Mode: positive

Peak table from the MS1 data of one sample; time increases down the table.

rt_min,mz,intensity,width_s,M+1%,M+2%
15.85,616.443,6.7e1,3,-,-
15.85,678.235,5.2e1,6,-,-
15.85,472.465,5.0e1,5,-,-
15.85,696.612,4.9e1,7,-,-
15.85,412.371,4.8e1,5,-,-
15.85,354.287,4.6e1,5,-,-
15.86,519.450,1.1e2,35,-,-
15.86,601.510,1.1e2,5,-,-
15.86,182.963,1.1e2,11,-,-
15.86,557.453,9.9e1,4,-,-
15.86,672.606,8.6e1,5,-,-
15.86,411.344,8.5e1,21,-,-
15.86,629.529,8.4e1,4,-,-
15.86,419.321,5.3e1,20,-,-
15.86,575.511,1.3e2,44,-,-
15.86,507.451,1.3e2,15,-,-
15.86,423.342,1.2e2,14,-,-
15.86,489.394,9.2e1,5,-,-
15.86,475.383,8.9e1,34,-,-
15.86,599.489,8.5e1,10,-,-
15.86,678.649,8.2e1,5,-,-
15.86,513.501,8.2e1,12,-,-
15.86,542.538,7.4e1,7,-,-
15.86,686.636,6.3e1,8,-,-
15.86,632.448,4.5e1,4,-,-
15.87,598.502,1.4e2,15,-,-
15.87,493.433,1.1e2,27,-,-
15.87,357.253,1.0e2,21,-,-
15.87,487.364,9.5e1,3,-,-
15.87,664.640,9.1e1,7,-,-
15.87,483.452,9.0e1,16,-,-
15.87,462.382,8.3e1,4,-,-
15.87,553.396,7.1e1,6,-,-
15.87,363.260,6.6e1,6,-,-
15.87,707.464,4.9e1,5,-,-
15.87,341.275,4.5e1,4,-,-
15.87,336.291,4.1e1,4,-,-
15.88,525.502,1.4e2,9,-,-
15.88,532.389,1.0e2,5,-,-
15.88,674.628,7.7e1,7,-,-
15.88,425.363,6.8e1,8,-,-
15.88,528.525,6.6e1,10,-,-
15.88,474.385,6.4e1,6,-,-
15.88,694.632,6.1e1,6,-,-
15.88,627.527,6.0e1,3,-,-
15.88,500.401,5.7e1,3,-,-
15.88,700.645,5.5e1,5,-,-
15.88,142.992,4.1e1,9,-,-
15.88,706.682,3.7e1,5,-,-
15.88,431.328,3.6e1,6,-,-
15.89,521.462,1.4e2,5,-,-
15.89,559.477,1.0e2,35,-,-
15.89,503.414,8.1e1,11,-,-
15.89,421.335,7.2e1,3,-,-
15.89,499.375,7.1e1,6,-,-
15.89,439.380,6.7e1,7,-,-
15.89,426.389,5.7e1,8,-,-
15.89,663.432,4.5e1,4,-,-
15.90,505.434,1.1e2,65,-,-
15.90,491.415,1.1e2,11,-,-
15.90,690.642,7.1e1,8,-,-
15.91,591.539,1.4e2,14,-,-
15.91,451.381,8.4e1,10,-,-
15.91,647.596,7.9e1,7,-,-
15.91,635.600,7.7e1,4,-,-
15.91,338.335,6.6e1,8,-,-
15.91,393.308,5.7e1,5,-,-
15.91,485.476,5.4e1,6,-,-
15.91,704.675,4.8e1,16,-,-
15.91,711.603,4.4e1,6,-,-
15.91,556.443,1.3e2,4,-,-
15.91,479.416,9.1e1,9,-,-
15.91,449.368,8.9e1,20,-,-
15.91,599.502,7.9e1,11,-,-
15.91,597.479,6.4e1,4,-,-
15.91,472.366,4.5e1,6,-,-
15.91,368.302,4.5e1,8,-,-
15.91,365.280,4.3e1,3,-,-
15.91,584.598,4.2e1,3,-,-
15.91,471.459,3.7e1,9,-,-
15.92,582.567,1.4e2,9,-,-
15.92,545.451,9.7e1,5,-,-
15.92,626.539,9.3e1,4,-,-
15.92,467.417,9.1e1,12,-,-
15.92,676.642,8.5e1,20,-,-
15.92,425.355,7.7e1,5,-,-
15.92,633.591,7.6e1,9,-,-
15.92,625.504,5.3e1,3,-,-
15.92,556.565,5.0e1,5,-,-
15.92,675.631,4.9e1,9,-,-
15.93,561.497,1.3e2,66,-,-
15.93,547.477,1.2e2,26,-,-
15.93,462.390,7.8e1,7,-,-
15.93,421.342,7.0e1,4,-,-
15.93,663.626,7.0e1,15,-,-
15.93,703.515,6.7e1,12,-,-
15.93,623.612,6.0e1,6,-,-
15.93,747.535,4.9e1,7,-,-
15.93,402.278,4.4e1,6,-,-
15.93,678.226,3.9e1,17,-,-
15.93,322.288,3.9e1,18,-,-
15.93,384.341,3.7e1,9,-,-
15.94,424.356,1.2e2,34,-,-
15.94,596.586,1.2e2,4,-,-
15.94,512.391,1.1e2,14,-,-
15.94,617.554,8.5e1,3,-,-
15.94,654.567,8.4e1,8,-,-
15.94,609.591,8.2e1,5,-,-
15.94,569.559,8.2e1,6,-,-
15.94,499.487,8.1e1,12,-,-
15.94,473.357,7.4e1,5,-,-
15.94,456.431,7.3e1,14,-,-
15.94,415.290,7.1e1,6,-,-
15.94,627.542,6.8e1,9,-,-
15.94,455.418,5.6e1,7,-,-
15.94,285.294,5.4e1,6,-,-
15.94,682.597,5.2e1,6,-,-
15.94,704.498,5.0e1,4,-,-
15.94,141.955,3.5e1,6,-,-
15.95,610.598,1.2e2,18,-,-
15.95,468.438,1.1e2,4,-,-
15.95,533.360,7.3e1,8,-,-
15.95,446.337,7.2e1,3,-,-
15.95,483.374,5.5e1,4,-,-
15.95,689.643,5.3e1,10,-,-
15.95,444.338,5.0e1,7,-,-
15.96,677.636,6.2e1,3,-,-
15.96,472.469,5.4e1,7,-,-
15.97,503.400,8.1e1,3,-,-
15.97,486.380,5.7e1,19,-,-
15.97,407.320,4.7e1,9,-,-
15.97,639.520,4.2e1,4,-,-
15.97,413.358,3.7e1,5,-,-
15.97,650.616,1.3e2,4,-,-
15.97,624.615,1.1e2,4,-,-
15.97,476.404,1.1e2,9,-,-
15.97,464.402,1.1e2,12,-,-
15.97,479.424,8.3e1,5,-,-
15.97,585.476,7.8e1,5,-,-
15.97,434.357,6.2e1,9,-,-
15.97,313.232,6.0e1,8,-,-
15.97,500.501,5.5e1,3,-,-
15.97,644.471,5.2e1,3,-,-
15.97,368.299,4.7e1,5,-,-
15.97,706.675,4.1e1,4,-,-
15.97,336.292,4.1e1,4,-,-
15.97,282.275,4.1e1,5,-,-
15.98,646.603,1.2e2,8,-,-
15.98,435.353,8.8e1,63,-,-
15.98,514.409,7.3e1,3,-,-
15.98,427.376,6.3e1,5,-,-
15.98,469.437,5.7e1,4,-,-
15.99,445.313,1.4e2,25,-,-
15.99,452.398,1.2e2,7,-,-
15.99,660.613,1.1e2,6,53,-
15.99,439.379,9.1e1,3,-,-
15.99,422.355,7.8e1,3,-,-
15.99,473.348,7.3e1,3,-,-
15.99,471.350,5.9e1,16,-,-
15.99,702.652,5.6e1,5,-,-
15.99,511.383,5.0e1,7,-,-
15.99,610.162,4.4e1,8,-,-
15.99,420.346,3.9e1,5,-,-
15.99,630.441,3.7e1,4,-,-
16.00,454.362,1.4e2,9,-,-
16.00,615.508,1.3e2,3,-,-
16.00,487.364,1.1e2,7,-,-
16.00,481.429,9.8e1,8,-,-
16.00,619.568,9.4e1,3,-,-
16.00,657.544,8.6e1,4,-,-
16.00,437.359,8.6e1,11,-,-
16.00,647.597,8.1e1,7,-,-
16.00,456.438,7.6e1,6,-,-
16.00,699.589,6.5e1,4,-,-
16.00,429.303,6.4e1,11,-,-
16.00,460.359,6.4e1,8,-,-
16.00,525.395,6.1e1,5,-,-
16.00,341.271,3.7e1,6,-,-
16.01,542.423,1.3e2,31,-,-
16.01,596.588,1.2e2,10,-,-
16.01,650.625,1.1e2,25,-,-
16.01,497.465,1.0e2,2,-,-
16.01,451.375,8.8e1,4,-,-
16.01,421.339,8.4e1,34,-,-
16.01,502.416,8.3e1,8,-,-
16.01,638.637,8.3e1,5,-,-
16.01,540.417,8.0e1,4,-,-
16.01,533.351,7.6e1,4,-,-
16.01,637.619,6.5e1,9,-,-
16.01,528.536,5.9e1,4,-,-
16.01,718.690,3.5e1,8,-,-
16.02,495.448,1.2e2,12,-,-
16.02,465.390,1.0e2,2,-,-
16.02,631.563,9.0e1,6,-,-
16.02,543.429,8.3e1,5,-,-
16.02,433.335,7.3e1,6,-,-
16.02,513.499,6.8e1,14,-,-
16.02,501.399,6.5e1,2,-,-
16.02,457.337,5.5e1,6,-,-
16.02,217.103,5.2e1,18,-,-
